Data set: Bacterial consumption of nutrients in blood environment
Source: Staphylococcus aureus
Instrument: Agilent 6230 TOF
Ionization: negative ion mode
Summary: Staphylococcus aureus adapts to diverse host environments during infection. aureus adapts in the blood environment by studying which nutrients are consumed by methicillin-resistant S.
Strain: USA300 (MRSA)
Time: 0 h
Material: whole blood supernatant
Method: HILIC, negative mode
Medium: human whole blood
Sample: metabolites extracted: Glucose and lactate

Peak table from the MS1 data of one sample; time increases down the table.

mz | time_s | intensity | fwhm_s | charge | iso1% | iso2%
657.302 | 152 | 6.2e3 | 7 | - | - | -
341.942 | 153 | 2.1e4 | 12 | - | - | -
441.101 | 153 | 1.8e4 | 12 | - | - | -
130.950 | 153 | 1.8e4 | 9 | - | - | -
683.325 | 153 | 1.3e4 | 8 | 1 | 38 | -
489.142 | 153 | 8.6e3 | 4 | - | - | -
502.156 | 153 | 8.2e3 | 14 | - | - | -
143.979 | 153 | 7.5e3 | 16 | - | - | -
180.032 | 153 | 7.0e3 | 8 | - | - | -
226.035 | 153 | 6.7e3 | 7 | - | - | -
622.266 | 153 | 6.6e3 | 7 | - | - | -
635.053 | 153 | 6.5e3 | 10 | - | - | -
172.839 | 153 | 6.5e3 | 5 | - | - | -
461.901 | 153 | 6.3e3 | 8 | - | - | -
237.987 | 154 | 2.8e4 | 12 | - | - | -
526.258 | 154 | 9.5e3 | 10 | - | - | -
540.268 | 154 | 8.4e3 | 8 | - | - | -
478.290 | 155 | 1.5e4 | 25 | - | - | -
235.994 | 155 | 1.2e4 | 11 | - | - | -
181.965 | 155 | 1.0e4 | 18 | - | - | -
689.950 | 155 | 8.5e3 | 6 | - | - | -
586.915 | 155 | 7.7e3 | 11 | - | - | -
1063.932 | 155 | 6.7e3 | 102 | - | - | -
488.940 | 155 | 6.6e3 | 5 | - | - | -
458.161 | 155 | 6.3e3 | 12 | - | - | -
236.090 | 155 | 6.2e3 | 11 | - | - | -
591.972 | 156 | 1.8e4 | 13 | - | - | -
368.980 | 156 | 1.7e4 | 14 | - | - | -
325.082 | 156 | 1.0e4 | 8 | - | - | -
515.976 | 156 | 8.1e3 | 10 | - | - | -
605.317 | 156 | 8.0e3 | 11 | - | - | -
613.954 | 156 | 7.9e3 | 13 | - | - | -
738.969 | 156 | 6.6e3 | 10 | - | - | -
272.001 | 156 | 6.3e3 | 16 | - | - | -
493.994 | 157 | 2.5e4 | 13 | - | - | -
339.098 | 157 | 2.0e4 | 11 | - | - | -
256.060 | 157 | 1.5e4 | 7 | - | - | -
84.976 | 157 | 1.1e4 | 82 | - | - | -
716.986 | 157 | 1.0e4 | 10 | - | - | -
603.299 | 157 | 9.6e3 | 9 | - | - | -
469.052 | 157 | 9.5e3 | 9 | - | - | -
569.989 | 157 | 8.9e3 | 11 | - | - | -
286.980 | 157 | 8.7e3 | 9 | - | - | -
418.071 | 157 | 6.4e3 | 6 | - | - | -
450.197 | 158 | 3.3e4 | 14 | - | - | -
619.008 | 158 | 2.4e4 | 11 | 1 | 19 | 24
422.164 | 158 | 1.7e4 | 18 | - | - | -
820.019 | 158 | 1.3e4 | 9 | - | - | -
695.003 | 158 | 1.3e4 | 11 | - | - | -
842.002 | 158 | 9.3e3 | 10 | - | - | -
1045.016 | 158 | 8.2e3 | 13 | - | - | -
640.990 | 158 | 8.0e3 | 10 | - | - | -
335.100 | 158 | 7.6e3 | 5 | - | - | -
766.007 | 158 | 6.8e3 | 8 | - | - | -
436.181 | 159 | 3.9e4 | 14 | - | - | -
521.030 | 159 | 2.6e4 | 9 | - | - | -
722.041 | 159 | 2.6e4 | 8 | 1 | 26 | 31
79.957 | 159 | 1.7e4 | 11 | - | - | -
469.128 | 159 | 1.6e4 | 15 | - | - | -
223.984 | 159 | 1.5e4 | 12 | - | - | -
744.023 | 159 | 1.5e4 | 8 | - | - | -
396.018 | 159 | 1.4e4 | 9 | - | - | -
601.210 | 159 | 1.2e4 | 17 | - | - | -
869.037 | 159 | 1.1e4 | 8 | - | - | -
972.072 | 159 | 8.3e3 | 6 | - | - | -
896.074 | 159 | 8.2e3 | 7 | - | - | -
945.035 | 159 | 7.1e3 | 8 | - | - | -
543.014 | 159 | 6.9e3 | 8 | - | - | -
523.032 | 159 | 6.5e3 | 6 | - | - | -
1119.072 | 159 | 6.4e3 | 5 | - | - | -
305.063 | 159 | 6.4e3 | 12 | - | - | -
624.065 | 160 | 3.8e4 | 7 | 1 | 24 | 30
187.003 | 160 | 3.4e4 | 15 | - | - | -
749.078 | 160 | 3.1e4 | 7 | 1 | 24 | 32
646.046 | 160 | 2.1e4 | 8 | - | - | -
847.056 | 160 | 2.0e4 | 8 | 1 | 27 | 36
1053.875 | 160 | 1.9e4 | 106 | - | - | -
874.094 | 160 | 1.7e4 | 7 | 1 | 35 | 41
771.060 | 160 | 1.5e4 | 8 | - | - | -
464.212 | 160 | 1.3e4 | 11 | - | - | -
1038.014 | 160 | 8.2e3 | 9 | - | - | -
999.110 | 160 | 8.2e3 | 5 | - | - | -
299.969 | 160 | 7.8e3 | 10 | - | - | -
994.054 | 160 | 7.8e3 | 5 | - | - | -
352.090 | 160 | 7.6e3 | 8 | - | - | -
1086.141 | 160 | 7.5e3 | 8 | - | - | -
345.093 | 160 | 7.2e3 | 5 | - | - | -
1091.195 | 160 | 6.6e3 | 6 | - | - | -
304.069 | 161 | 3.2e4 | 11 | - | - | -
841.166 | 161 | 3.1e4 | 9 | 1 | 37 | 32
966.168 | 161 | 1.4e4 | 6 | 1 | 36 | 34
1021.614 | 161 | 1.0e4 | 6 | - | - | -
1064.157 | 161 | 8.8e3 | 9 | - | - | -
863.148 | 162 | 1.5e4 | 9 | 1 | 29 | 23
939.144 | 162 | 1.0e4 | 9 | - | - | -
988.163 | 162 | 7.7e3 | 8 | - | - | -
635.046 | 162 | 6.4e3 | 10 | - | - | -
225.058 | 163 | 2.3e4 | 17 | - | - | -
814.129 | 163 | 1.8e4 | 11 | - | - | -
738.134 | 163 | 1.4e4 | 11 | - | - | -
961.124 | 163 | 1.0e4 | 10 | - | - | -
452.164 | 163 | 9.5e3 | 7 | - | - | -
1037.991 | 163 | 9.3e3 | 37 | - | - | -
716.155 | 163 | 7.5e3 | 8 | - | - | -
836.110 | 164 | 1.5e4 | 11 | - | - | -
235.995 | 164 | 9.3e3 | 7 | - | - | -
629.095 | 164 | 7.5e3 | 10 | - | - | -
534.132 | 164 | 6.6e3 | 7 | - | - | -
760.113 | 164 | 6.2e3 | 8 | - | - | -
524.082 | 165 | 2.5e4 | 10 | - | - | -
711.097 | 165 | 1.4e4 | 10 | - | - | -
809.070 | 165 | 1.1e4 | 8 | - | - | -
438.163 | 165 | 8.1e3 | 9 | - | - | -
934.086 | 165 | 7.9e3 | 12 | - | - | -
577.282 | 165 | 7.4e3 | 9 | - | - | -
858.089 | 165 | 7.4e3 | 6 | - | - | -
418.078 | 165 | 6.7e3 | 5 | - | - | -
526.087 | 166 | 9.8e3 | 10 | - | - | -
733.077 | 166 | 8.8e3 | 6 | - | - | -
455.103 | 167 | 3.6e4 | 16 | - | - | -
586.082 | 167 | 2.9e4 | 8 | - | - | -
363.106 | 167 | 2.5e4 | 11 | - | - | -
684.059 | 167 | 1.7e4 | 8 | - | - | -
476.110 | 167 | 1.4e4 | 17 | - | - | -
264.934 | 167 | 1.1e4 | 49 | - | - | -
818.391 | 167 | 9.9e3 | 13 | - | - | -
644.037 | 167 | 9.3e3 | 6 | - | - | -
456.113 | 167 | 8.0e3 | 7 | - | - | -
794.393 | 167 | 7.5e3 | 12 | - | - | -
928.197 | 167 | 6.8e3 | 6 | - | - | -
719.201 | 168 | 3.1e4 | 10 | 1 | 30 | 49
587.159 | 168 | 1.7e4 | 12 | - | - | -
781.201 | 168 | 1.4e4 | 10 | 1 | 39 | -
611.254 | 168 | 1.2e4 | 15 | - | - | -
258.068 | 168 | 1.0e4 | 8 | - | - | -
706.040 | 168 | 9.9e3 | 5 | - | - | -
486.180 | 168 | 9.2e3 | 13 | - | - | -
459.048 | 168 | 8.4e3 | 16 | - | - | -
648.265 | 168 | 8.0e3 | 8 | - | - | -
782.033 | 168 | 6.9e3 | 6 | - | - | -
296.048 | 168 | 6.3e3 | 7 | - | - | -
550.253 | 168 | 6.3e3 | 10 | - | - | -
607.247 | 168 | 6.3e3 | 14 | - | - | -
497.044 | 169 | 2.6e4 | 11 | - | - | -
349.091 | 169 | 1.3e4 | 36 | - | - | -
365.101 | 169 | 1.2e4 | 12 | - | - | -
549.131 | 169 | 9.5e3 | 14 | - | - | -
505.238 | 169 | 9.5e3 | 16 | - | - | -
839.160 | 169 | 8.2e3 | 12 | - | - | -
143.978 | 169 | 7.8e3 | 10 | - | - | -
406.110 | 169 | 7.7e3 | 7 | - | - | -
444.168 | 169 | 7.6e3 | 15 | - | - | -
686.159 | 169 | 7.5e3 | 8 | - | - | -
473.120 | 169 | 7.2e3 | 17 | - | - | -
901.160 | 169 | 7.0e3 | 7 | - | - | -
820.408 | 169 | 6.9e3 | 22 | - | - | -
651.285 | 169 | 6.7e3 | 18 | - | - | -
502.163 | 169 | 6.7e3 | 11 | - | - | -
248.044 | 169 | 6.7e3 | 24 | - | - | -
777.159 | 169 | 6.4e3 | 5 | - | - | -
559.044 | 170 | 2.3e4 | 10 | - | - | -
292.922 | 170 | 1.6e4 | 26 | - | - | -
657.019 | 170 | 1.5e4 | 11 | - | - | -
154.968 | 170 | 1.4e4 | 149 | - | - | -
445.075 | 170 | 1.4e4 | 13 | - | - | -
501.150 | 170 | 1.2e4 | 26 | - | - | -
187.008 | 170 | 1.0e4 | 8 | - | - | -
670.310 | 170 | 1.0e4 | 35 | - | - | -
367.116 | 170 | 7.2e3 | 10 | - | - | -
555.003 | 170 | 7.0e3 | 7 | - | - | -
756.346 | 170 | 6.8e3 | 10 | - | - | -
219.049 | 170 | 6.7e3 | 6 | - | - | -
576.257 | 170 | 6.2e3 | 7 | - | - | -
62.988 | 171 | 2.5e4 | 72 | - | - | -
480.150 | 171 | 1.8e4 | 14 | - | - | -
405.109 | 171 | 1.6e4 | 18 | - | - | -
344.051 | 171 | 1.1e4 | 30 | - | - | -
436.280 | 171 | 9.5e3 | 8 | - | - | -
437.086 | 171 | 9.4e3 | 7 | - | - | -
411.126 | 171 | 9.2e3 | 8 | - | - | -
482.163 | 171 | 8.1e3 | 7 | - | - | -
521.201 | 171 | 8.0e3 | 5 | - | - | -
612.259 | 171 | 7.6e3 | 32 | - | - | -
776.980 | 171 | 6.8e3 | 6 | - | - | -
597.161 | 172 | 1.2e4 | 14 | - | - | -
264.940 | 172 | 1.2e4 | 16 | - | - | -
679.002 | 172 | 9.3e3 | 10 | - | - | -
617.003 | 172 | 8.7e3 | 12 | - | - | -
477.240 | 172 | 7.9e3 | 6 | - | - | -
239.027 | 172 | 6.7e3 | 7 | - | - | -
381.102 | 173 | 1.7e4 | 23 | - | - | -
105.959 | 173 | 1.7e4 | 239 | - | - | -
173.986 | 173 | 1.4e4 | 41 | - | - | -
441.098 | 173 | 1.3e4 | 5 | - | - | -
622.245 | 173 | 1.2e4 | 12 | 1 | 45 | -
275.067 | 173 | 1.2e4 | 9 | - | - | -
264.073 | 173 | 1.1e4 | 11 | - | - | -
314.904 | 173 | 9.9e3 | 25 | - | - | -
351.092 | 173 | 8.8e3 | 18 | - | - | -
166.014 | 173 | 8.5e3 | 8 | - | - | -
